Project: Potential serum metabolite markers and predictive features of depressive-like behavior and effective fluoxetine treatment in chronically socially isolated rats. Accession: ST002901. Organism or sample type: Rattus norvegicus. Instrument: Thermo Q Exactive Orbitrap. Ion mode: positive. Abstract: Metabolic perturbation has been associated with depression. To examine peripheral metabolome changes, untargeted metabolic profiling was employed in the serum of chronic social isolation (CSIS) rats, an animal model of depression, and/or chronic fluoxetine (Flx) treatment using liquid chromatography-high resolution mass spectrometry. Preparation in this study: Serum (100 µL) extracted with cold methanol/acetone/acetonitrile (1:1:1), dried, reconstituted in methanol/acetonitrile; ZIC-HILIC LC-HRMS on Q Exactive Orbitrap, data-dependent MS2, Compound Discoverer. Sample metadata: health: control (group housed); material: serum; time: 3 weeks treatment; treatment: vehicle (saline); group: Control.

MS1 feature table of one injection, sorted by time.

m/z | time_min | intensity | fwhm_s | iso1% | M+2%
777.374 | 13.67 | 1.0e6 | 17 | 71 | -
74.060 | 13.67 | 5.0e5 | 43 | - | -
213.134 | 13.67 | 1.6e5 | 10 | - | -
474.255 | 13.67 | 1.2e5 | 17 | 37 | -
788.366 | 13.67 | 8.1e4 | 13 | 71 | -
246.108 | 13.67 | 4.0e4 | 14 | - | -
267.171 | 13.67 | 3.7e4 | 103 | - | -
238.089 | 13.67 | 3.2e4 | 30 | - | -
325.160 | 13.67 | 2.6e4 | 14 | - | -
787.602 | 13.67 | 2.3e4 | 54 | - | -
156.042 | 13.67 | 2.1e4 | 24 | - | -
84.057 | 13.72 | 4.9e5 | 34 | - | -
123.055 | 13.72 | 4.3e5 | 116 | - | -
305.124 | 13.72 | 8.2e4 | 13 | - | -
109.076 | 13.72 | 6.6e4 | 34 | - | -
189.073 | 13.72 | 4.9e4 | 37 | - | -
393.297 | 13.72 | 4.7e4 | 60 | - | -
274.176 | 13.72 | 4.4e4 | 13 | - | -
198.089 | 13.72 | 3.7e4 | 13 | - | -
222.068 | 13.72 | 3.4e4 | 30 | - | -
154.050 | 13.72 | 2.8e4 | 107 | - | -
406.328 | 13.72 | 2.5e4 | 31 | - | -
230.211 | 13.72 | 2.4e4 | 90 | - | -
182.092 | 13.78 | 5.9e5 | 13 | - | -
141.113 | 13.78 | 4.1e5 | 80 | - | -
60.045 | 13.78 | 2.4e5 | 24 | - | -
227.175 | 13.78 | 1.3e5 | 17 | - | -
163.071 | 13.78 | 9.5e4 | 10 | - | -
155.081 | 13.78 | 3.4e4 | 70 | - | -
268.102 | 13.78 | 2.5e4 | 13 | - | -
139.018 | 13.78 | 2.0e4 | 44 | - | -
84.081 | 13.83 | 6.5e5 | 47 | - | -
275.134 | 13.83 | 3.3e5 | 10 | - | -
83.068 | 13.83 | 8.1e4 | 60 | - | -
191.103 | 13.83 | 6.4e4 | 17 | - | -
224.011 | 13.89 | 1.3e6 | 13 | - | -
154.990 | 13.89 | 1.3e6 | 13 | 5 | -
138.995 | 13.89 | 1.2e6 | 13 | - | -
105.042 | 13.89 | 1.1e6 | 23 | - | -
146.980 | 13.89 | 8.1e5 | 176 | 4 | -
258.122 | 13.89 | 7.0e5 | 23 | - | -
110.020 | 13.89 | 6.5e5 | 17 | - | -
358.034 | 13.89 | 6.1e5 | 10 | - | -
180.022 | 13.89 | 5.3e5 | 13 | - | -
196.016 | 13.89 | 5.0e5 | 13 | - | -
223.988 | 13.89 | 4.9e5 | 13 | - | -
180.989 | 13.89 | 4.4e5 | 13 | - | -
187.144 | 13.89 | 4.0e5 | 13 | - | -
139.988 | 13.89 | 3.8e5 | 13 | - | -
141.958 | 13.89 | 3.7e5 | 13 | - | -
181.014 | 13.89 | 3.3e5 | 17 | - | -
199.001 | 13.89 | 2.4e5 | 20 | - | -
181.988 | 13.89 | 2.2e5 | 23 | - | -
169.977 | 13.89 | 2.0e5 | 20 | - | -
141.983 | 13.89 | 1.8e5 | 17 | - | -
157.006 | 13.89 | 1.7e5 | 17 | - | -
137.987 | 13.89 | 1.7e5 | 20 | - | -
155.974 | 13.89 | 1.4e5 | 20 | - | -
153.011 | 13.89 | 1.4e5 | 20 | - | -
152.995 | 13.89 | 1.2e5 | 23 | - | -
76.076 | 13.89 | 1.0e5 | 278 | - | -
167.998 | 13.89 | 9.6e4 | 23 | - | -
131.081 | 13.89 | 8.7e4 | 30 | - | -
380.016 | 13.89 | 8.0e4 | 20 | - | -
83.040 | 13.89 | 5.4e4 | 57 | - | -
103.955 | 13.89 | 4.8e4 | 80 | - | -
83.077 | 13.89 | 4.3e4 | 20 | - | -
236.084 | 13.89 | 4.0e4 | 43 | - | -
168.077 | 13.89 | 3.2e4 | 20 | - | -
83.044 | 13.89 | 3.0e4 | 150 | - | -
192.102 | 13.89 | 2.3e4 | 127 | - | -
201.102 | 13.89 | 1.9e4 | 27 | - | -
90.055 | 13.94 | 1.5e6 | 63 | - | -
296.065 | 13.94 | 1.4e6 | 17 | 7 | 9
124.999 | 13.94 | 9.6e5 | 17 | - | -
64.526 | 13.94 | 7.6e5 | 17 | - | -
665.745 | 13.94 | 7.5e5 | 10 | - | -
83.058 | 13.94 | 7.1e5 | 33 | - | -
502.288 | 13.94 | 5.6e5 | 13 | - | -
553.168 | 13.94 | 4.3e5 | 13 | - | -
537.695 | 13.94 | 4.2e5 | 13 | - | -
408.643 | 13.94 | 3.9e5 | 17 | 40 | -
280.085 | 13.94 | 3.8e5 | 17 | 16 | -
166.026 | 13.94 | 3.8e5 | 17 | - | -
140.011 | 13.94 | 3.4e5 | 17 | - | -
98.984 | 13.94 | 2.5e5 | 13 | - | -
358.112 | 13.94 | 2.1e5 | 13 | - | -
71.072 | 13.94 | 1.6e5 | 13 | - | -
284.106 | 13.94 | 1.4e5 | 17 | - | -
317.158 | 13.94 | 1.4e5 | 26 | - | -
443.587 | 13.94 | 1.2e5 | 17 | - | -
60.081 | 13.94 | 1.1e5 | 17 | - | -
83.066 | 13.94 | 1.0e5 | 17 | - | -
810.598 | 13.94 | 8.1e4 | 123 | - | -
166.062 | 13.94 | 8.0e4 | 13 | - | -
64.777 | 13.94 | 7.3e4 | 17 | - | -
117.066 | 13.94 | 5.1e4 | 23 | - | -
391.283 | 13.94 | 4.9e4 | 83 | - | -
80.037 | 13.94 | 2.9e4 | 209 | - | -
221.018 | 14.00 | 8.8e5 | 20 | 10 | -
84.057 | 14.00 | 7.6e5 | 23 | 5 | -
221.110 | 14.00 | 6.6e5 | 308 | 13 | -
258.128 | 14.00 | 6.4e5 | 20 | - | -
258.087 | 14.00 | 5.8e5 | 13 | - | -
605.181 | 14.00 | 5.1e5 | 17 | 20 | -
185.128 | 14.00 | 2.7e5 | 17 | - | -
571.188 | 14.00 | 2.4e5 | 17 | 44 | -
102.066 | 14.00 | 2.0e5 | 37 | - | -
213.159 | 14.00 | 2.0e5 | 17 | - | -
442.636 | 14.00 | 1.4e5 | 13 | - | -
141.102 | 14.00 | 8.9e4 | 20 | - | -
70.022 | 14.00 | 8.4e4 | 20 | - | -
574.260 | 14.00 | 7.0e4 | 13 | - | -
178.122 | 14.00 | 5.5e4 | 186 | - | -
673.169 | 14.00 | 5.3e4 | 13 | - | -
523.357 | 14.00 | 4.1e4 | 50 | - | -
121.084 | 14.00 | 4.0e4 | 43 | - | -
196.126 | 14.00 | 3.2e4 | 33 | - | -
116.070 | 14.05 | 1.6e6 | 106 | - | -
84.081 | 14.05 | 6.9e5 | 40 | - | -
348.079 | 14.05 | 3.8e5 | 26 | - | -
101.071 | 14.05 | 6.4e4 | 26 | - | -
786.598 | 14.05 | 5.8e4 | 146 | - | -
106.052 | 14.05 | 5.1e4 | 305 | - | -
217.154 | 14.05 | 4.4e4 | 13 | - | -
239.096 | 14.05 | 3.7e4 | 43 | - | -
163.031 | 14.05 | 2.8e4 | 229 | - | -
231.170 | 14.11 | 1.0e6 | 20 | 12 | -
70.065 | 14.11 | 2.2e5 | 23 | - | -
173.128 | 14.11 | 9.9e4 | 20 | - | -
392.105 | 14.11 | 6.0e4 | 20 | - | -
328.320 | 14.11 | 5.0e4 | 272 | - | -
622.170 | 14.11 | 4.7e4 | 20 | - | -
416.065 | 14.11 | 4.3e4 | 26 | - | -
151.086 | 14.11 | 2.7e4 | 20 | - | -
71.013 | 14.11 | 2.2e4 | 139 | - | -
61.040 | 14.17 | 6.2e5 | 50 | - | -
147.112 | 14.17 | 6.3e4 | 13 | - | -
171.076 | 14.17 | 5.4e4 | 87 | - | -
338.050 | 14.17 | 4.6e4 | 13 | - | -
215.125 | 14.17 | 4.3e4 | 63 | - | -
92.110 | 14.17 | 4.0e4 | 43 | - | -
365.069 | 14.17 | 3.0e4 | 13 | - | -
133.063 | 14.17 | 2.3e4 | 50 | - | -
161.128 | 14.22 | 3.0e5 | 16 | - | -
83.069 | 14.22 | 9.8e4 | 17 | - | -
169.097 | 14.22 | 6.9e4 | 36 | - | -
226.155 | 14.22 | 4.0e4 | 23 | - | -
229.165 | 14.22 | 3.9e4 | 17 | - | -
200.237 | 14.22 | 2.7e4 | 30 | - | -
239.069 | 14.28 | 1.5e5 | 13 | - | -
254.149 | 14.28 | 1.0e5 | 16 | - | -
351.158 | 14.28 | 2.7e4 | 16 | - | -
86.023 | 14.28 | 2.5e4 | 119 | - | -
134.081 | 14.28 | 2.0e4 | 66 | - | -
88.050 | 14.33 | 5.1e4 | 142 | - | -
223.106 | 14.33 | 3.6e4 | 33 | - | -
239.138 | 14.33 | 2.9e4 | 23 | - | -
77.091 | 14.33 | 2.5e4 | 136 | - | -
383.330 | 14.33 | 2.0e4 | 20 | - | -
839.478 | 14.39 | 5.3e4 | 13 | - | -
100.039 | 14.39 | 4.1e4 | 155 | - | -
107.967 | 14.39 | 3.6e4 | 46 | - | -
229.129 | 14.44 | 1.5e6 | 13 | 9 | -
251.111 | 14.44 | 1.6e5 | 13 | - | -
296.127 | 14.44 | 1.0e5 | 13 | - | -
135.003 | 14.44 | 9.9e4 | 73 | - | -
273.093 | 14.44 | 8.4e4 | 13 | - | -
209.946 | 14.44 | 3.3e4 | 113 | - | -
811.601 | 14.44 | 2.6e4 | 139 | - | -
376.320 | 14.44 | 2.3e4 | 26 | - | -
133.133 | 14.50 | 1.4e6 | 13 | 7 | -
187.144 | 14.50 | 1.0e6 | 17 | 10 | -
114.066 | 14.50 | 7.4e5 | 50 | - | -
72.081 | 14.50 | 6.1e5 | 76 | 4 | -
130.159 | 14.50 | 6.0e5 | 26 | - | -
74.060 | 14.50 | 5.2e5 | 23 | - | -
60.056 | 14.50 | 4.2e5 | 83 | - | -
173.078 | 14.50 | 2.9e5 | 126 | 8 | -
70.065 | 14.50 | 2.0e5 | 17 | - | -
227.175 | 14.50 | 1.5e5 | 17 | - | -
142.122 | 14.50 | 1.1e5 | 20 | - | -
217.154 | 14.50 | 1.0e5 | 23 | - | -
209.126 | 14.50 | 1.0e5 | 13 | - | -
170.092 | 14.50 | 6.5e4 | 13 | - | -
80.948 | 14.50 | 5.1e4 | 50 | - | -
222.085 | 14.50 | 3.4e4 | 83 | - | -
216.922 | 14.50 | 2.8e4 | 60 | - | -
238.089 | 14.50 | 2.8e4 | 33 | - | -
241.082 | 14.50 | 2.6e4 | 96 | - | -
140.082 | 14.50 | 2.5e4 | 70 | - | -
126.128 | 14.50 | 2.3e4 | 23 | - | -
128.082 | 14.50 | 2.3e4 | 46 | - | -
583.295 | 14.50 | 2.2e4 | 23 | - | -
82.945 | 14.50 | 1.9e4 | 40 | - | -
144.982 | 14.55 | 1.2e6 | 76 | 6 | -
253.200 | 14.55 | 1.7e5 | 17 | - | -
220.088 | 14.55 | 8.9e4 | 739 | - | -
250.177 | 14.55 | 5.0e4 | 116 | - | -
246.183 | 14.55 | 4.6e4 | 13 | - | -
155.081 | 14.55 | 3.9e4 | 56 | - | -
157.061 | 14.55 | 3.9e4 | 100 | - | -
195.005 | 14.55 | 3.7e4 | 132 | - | -
195.993 | 14.55 | 3.4e4 | 83 | - | -
270.977 | 14.55 | 3.2e4 | 50 | - | -
128.951 | 14.55 | 3.2e4 | 53 | - | -
238.027 | 14.55 | 2.9e4 | 50 | - | -
201.073 | 14.55 | 2.7e4 | 33 | - | -
136.048 | 14.55 | 2.6e4 | 37 | - | -
200.996 | 14.55 | 2.4e4 | 60 | - | -
170.117 | 14.55 | 2.2e4 | 116 | - | -
309.129 | 14.55 | 1.9e4 | 36 | - | -
180.102 | 14.55 | 1.9e4 | 26 | - | -
178.990 | 14.61 | 3.8e4 | 30 | - | -
183.010 | 14.61 | 3.6e4 | 93 | - | -
83.076 | 14.61 | 2.9e4 | 93 | - | -
413.265 | 14.61 | 2.7e4 | 90 | - | -
354.931 | 14.61 | 2.6e4 | 53 | - | -
113.963 | 14.61 | 2.3e4 | 73 | - | -
406.328 | 14.61 | 2.2e4 | 63 | - | -
162.076 | 14.66 | 2.0e5 | 20 | - | -
81.042 | 14.66 | 4.0e4 | 30 | - | -
180.086 | 14.72 | 3.6e5 | 17 | - | -
199.119 | 14.72 | 3.2e5 | 13 | - | -
172.108 | 14.72 | 1.6e5 | 10 | - | -
231.170 | 14.72 | 1.1e5 | 17 | - | -
460.251 | 14.72 | 8.7e4 | 10 | - | -
717.350 | 14.72 | 2.6e4 | 13 | - | -
72.044 | 14.72 | 2.5e4 | 139 | - | -
165.010 | 14.72 | 2.0e4 | 63 | - | -
95.056 | 14.72 | 1.9e4 | 73 | - | -
198.123 | 14.77 | 9.3e5 | 13 | 9 | -
220.105 | 14.77 | 4.5e5 | 13 | - | -
154.134 | 14.77 | 2.8e5 | 13 | - | -
212.139 | 14.77 | 5.0e4 | 27 | - | -
226.012 | 14.77 | 4.5e4 | 80 | - | -
186.981 | 14.77 | 3.9e4 | 66 | - | -
260.160 | 14.83 | 2.5e5 | 20 | - | -
255.133 | 14.83 | 2.2e5 | 40 | 14 | -
266.186 | 14.83 | 6.8e4 | 17 | - | -
141.051 | 14.83 | 5.0e4 | 57 | - | -
154.036 | 14.83 | 3.3e4 | 50 | - | -
164.107 | 14.83 | 2.4e4 | 40 | - | -
154.086 | 14.83 | 2.1e4 | 50 | - | -
150.091 | 14.83 | 2.0e4 | 60 | - | -
151.041 | 14.83 | 2.0e4 | 23 | - | -
84.081 | 14.88 | 7.1e5 | 27 | - | -
192.061 | 14.88 | 7.0e5 | 70 | 4 | 14
225.132 | 14.88 | 2.9e5 | 13 | - | -
204.147 | 14.88 | 1.8e5 | 13 | - | -
158.129 | 14.88 | 1.4e5 | 13 | - | -
621.014 | 14.88 | 7.2e4 | 13 | - | -
193.062 | 14.88 | 6.5e4 | 66 | - | -
114.558 | 14.88 | 5.4e4 | 53 | - | -
247.113 | 14.88 | 4.0e4 | 13 | - | -
265.015 | 14.88 | 3.8e4 | 43 | - | -
160.075 | 14.88 | 2.6e4 | 103 | - | -
784.580 | 14.88 | 2.0e4 | 66 | - | -
61.040 | 14.94 | 6.2e5 | 50 | - | -
884.705 | 14.94 | 1.5e5 | 13 | - | -
884.455 | 14.94 | 1.3e5 | 13 | 94 | -
404.174 | 14.94 | 4.2e4 | 17 | - | -
222.022 | 14.94 | 2.9e4 | 60 | - | -
316.970 | 14.94 | 2.0e4 | 37 | - | -
262.139 | 15.00 | 5.2e4 | 17 | - | -
217.154 | 15.05 | 1.3e5 | 13 | - | -
170.041 | 15.05 | 6.5e4 | 63 | - | -
259.139 | 15.05 | 3.4e4 | 13 | - | -
165.051 | 15.11 | 1.2e6 | 66 | 4 | 14
197.103 | 15.11 | 6.1e5 | 17 | - | -
74.060 | 15.11 | 4.9e5 | 17 | - | -
141.113 | 15.11 | 3.9e5 | 63 | - | -
219.085 | 15.11 | 1.8e5 | 13 | - | -
110.008 | 15.11 | 1.4e5 | 60 | 12 | 15
166.051 | 15.11 | 1.3e5 | 60 | - | -
211.119 | 15.11 | 1.0e5 | 17 | - | -
206.114 | 15.11 | 9.1e4 | 17 | - | -
110.071 | 15.11 | 7.3e4 | 20 | - | -
271.103 | 15.11 | 6.3e4 | 10 | - | -
124.024 | 15.11 | 4.7e4 | 66 | - | -
228.097 | 15.11 | 3.7e4 | 20 | - | -
95.044 | 15.11 | 3.6e4 | 53 | - | -
84.061 | 15.11 | 2.6e4 | 50 | - | -
94.545 | 15.11 | 2.6e4 | 56 | - | -
82.013 | 15.11 | 2.6e4 | 40 | - | -
182.081 | 15.11 | 2.5e4 | 103 | - | -
248.983 | 15.11 | 2.4e4 | 66 | - | -
546.351 | 15.11 | 2.1e4 | 33 | - | -
136.048 | 15.11 | 2.1e4 | 13 | - | -
200.237 | 15.11 | 1.9e4 | 23 | - | -
123.040 | 15.16 | 6.8e5 | 57 | 4 | 15
276.155 | 15.16 | 5.7e5 | 13 | 13 | -
164.067 | 15.16 | 4.2e5 | 66 | 11 | 16
152.036 | 15.16 | 3.8e5 | 63 | 11 | -
70.065 | 15.16 | 1.7e5 | 27 | - | -
180.086 | 15.16 | 1.4e5 | 13 | - | -
288.202 | 15.16 | 1.0e5 | 13 | - | -
124.041 | 15.16 | 6.5e4 | 47 | - | -
180.076 | 15.16 | 3.5e4 | 17 | - | -
177.996 | 15.16 | 2.2e4 | 66 | - | -
184.057 | 15.16 | 1.9e4 | 33 | - | -
225.123 | 15.22 | 4.6e5 | 17 | - | -
219.134 | 15.22 | 3.0e5 | 17 | - | -
94.045 | 15.22 | 1.5e5 | 73 | - | -
650.359 | 15.22 | 5.5e4 | 13 | - | -
152.032 | 15.22 | 2.6e4 | 33 | - | -
223.074 | 15.27 | 3.0e5 | 13 | - | -
317.181 | 15.27 | 1.9e5 | 13 | - | -
288.118 | 15.27 | 1.2e5 | 13 | - | -
169.046 | 15.27 | 6.6e4 | 57 | - | -
211.056 | 15.27 | 3.2e4 | 60 | - | -
130.086 | 15.33 | 1.0e6 | 20 | 6 | 2
84.081 | 15.33 | 8.7e5 | 23 | - | -
143.118 | 15.33 | 8.3e5 | 13 | - | -
196.153 | 15.33 | 8.3e5 | 13 | - | -
245.038 | 15.33 | 7.7e5 | 13 | - | -
249.045 | 15.33 | 4.2e5 | 13 | - | -
216.145 | 15.33 | 3.3e5 | 17 | - | -
210.121 | 15.33 | 3.1e5 | 17 | - | -
279.686 | 15.33 | 2.8e5 | 17 | 31 | -
60.045 | 15.33 | 2.6e5 | 63 | - | -
285.119 | 15.33 | 2.1e5 | 13 | - | -
239.138 | 15.33 | 1.4e5 | 13 | - | -
243.026 | 15.33 | 1.4e5 | 10 | - | -
206.077 | 15.33 | 1.2e5 | 73 | - | -
108.576 | 15.33 | 1.0e5 | 13 | - | -
232.103 | 15.33 | 7.6e4 | 13 | - | -
83.052 | 15.33 | 6.4e4 | 30 | - | -
113.107 | 15.33 | 5.0e4 | 17 | - | -
284.994 | 15.33 | 4.7e4 | 13 | - | -
226.164 | 15.33 | 2.5e4 | 113 | - | -
189.046 | 15.33 | 1.9e4 | 50 | - | -
203.139 | 15.38 | 2.1e5 | 17 | - | -
168.077 | 15.44 | 2.5e5 | 23 | 8 | -
146.117 | 15.44 | 2.1e4 | 116 | - | -
259.139 | 15.49 | 2.0e5 | 13 | - | -
260.196 | 15.49 | 1.0e5 | 20 | - | -
244.129 | 15.49 | 6.4e4 | 13 | - | -
383.330 | 15.49 | 2.2e4 | 43 | - | -
338.341 | 15.49 | 1.9e4 | 33 | - | -
288.202 | 15.55 | 9.2e5 | 13 | 12 | -
202.155 | 15.55 | 6.4e4 | 13 | - | -
393.297 | 15.55 | 5.4e4 | 40 | - | -
154.050 | 15.55 | 2.9e4 | 113 | - | -
90.055 | 15.60 | 1.2e6 | 23 | - | -
114.066 | 15.60 | 6.9e5 | 20 | 6 | -
175.144 | 15.60 | 1.7e5 | 13 | - | -
189.073 | 15.60 | 4.9e4 | 113 | - | -
116.080 | 15.60 | 2.1e4 | 80 | - | -
133.063 | 15.60 | 2.1e4 | 33 | - | -
246.144 | 15.66 | 2.3e5 | 20 | - | -
124.089 | 15.66 | 1.4e5 | 136 | - | -
196.181 | 15.66 | 4.9e4 | 13 | - | -
107.967 | 15.66 | 3.1e4 | 23 | - | -
304.161 | 15.71 | 8.1e5 | 13 | - | -
72.081 | 15.71 | 3.2e5 | 49 | - | -
286.175 | 15.71 | 2.2e5 | 30 | 13 | -
60.056 | 15.77 | 3.9e5 | 49 | - | -
101.079 | 15.77 | 3.5e5 | 16 | - | -
210.121 | 15.77 | 3.4e5 | 13 | - | -
129.102 | 15.77 | 2.1e5 | 26 | - | -
170.128 | 15.77 | 1.4e5 | 16 | - | -
171.112 | 15.77 | 7.1e4 | 16 | - | -
153.102 | 15.77 | 6.3e4 | 23 | - | -
156.138 | 15.77 | 4.5e4 | 206 | - | -
198.004 | 15.77 | 3.9e4 | 53 | - | -
152.995 | 15.77 | 3.5e4 | 36 | - | -
100.079 | 15.77 | 2.9e4 | 53 | - | -
200.996 | 15.77 | 2.7e4 | 20 | - | -
230.247 | 15.77 | 2.3e4 | 86 | - | -
192.102 | 15.77 | 2.1e4 | 30 | - | -
145.097 | 15.77 | 2.0e4 | 79 | - | -
225.121 | 15.82 | 1.2e5 | 13 | - | -
205.154 | 15.82 | 1.0e5 | 16 | - | -
83.052 | 15.82 | 8.2e4 | 43 | - | -
164.920 | 15.82 | 6.5e4 | 20 | - | -
140.107 | 15.82 | 6.3e4 | 16 | - | -
142.938 | 15.82 | 4.3e4 | 13 | - | -
100.072 | 15.82 | 4.3e4 | 80 | - | -
222.068 | 15.82 | 2.9e4 | 116 | - | -
168.065 | 15.82 | 2.6e4 | 113 | - | -
152.026 | 15.82 | 2.6e4 | 43 | - | -
202.122 | 15.82 | 2.4e4 | 103 | - | -
88.076 | 15.88 | 1.2e6 | 239 | - | -
114.066 | 15.88 | 7.0e5 | 20 | - | -
204.134 | 15.88 | 3.7e5 | 13 | - | -
141.113 | 15.88 | 3.7e5 | 149 | - | -
205.118 | 15.88 | 3.0e5 | 13 | - | -
109.076 | 15.88 | 2.2e5 | 16 | - | -
125.071 | 15.88 | 1.5e5 | 20 | - | -
225.087 | 15.88 | 1.1e5 | 86 | - | -
239.138 | 15.88 | 1.0e5 | 13 | - | -
110.060 | 15.88 | 8.8e4 | 93 | - | -
83.065 | 15.88 | 8.2e4 | 16 | - | -
83.053 | 15.88 | 7.0e4 | 20 | - | -
273.040 | 15.88 | 5.6e4 | 13 | - | -
272.160 | 15.88 | 4.4e4 | 23 | - | -
123.080 | 15.88 | 3.1e4 | 139 | - | -
182.009 | 15.88 | 2.9e4 | 116 | - | -
254.094 | 15.88 | 2.9e4 | 109 | - | -
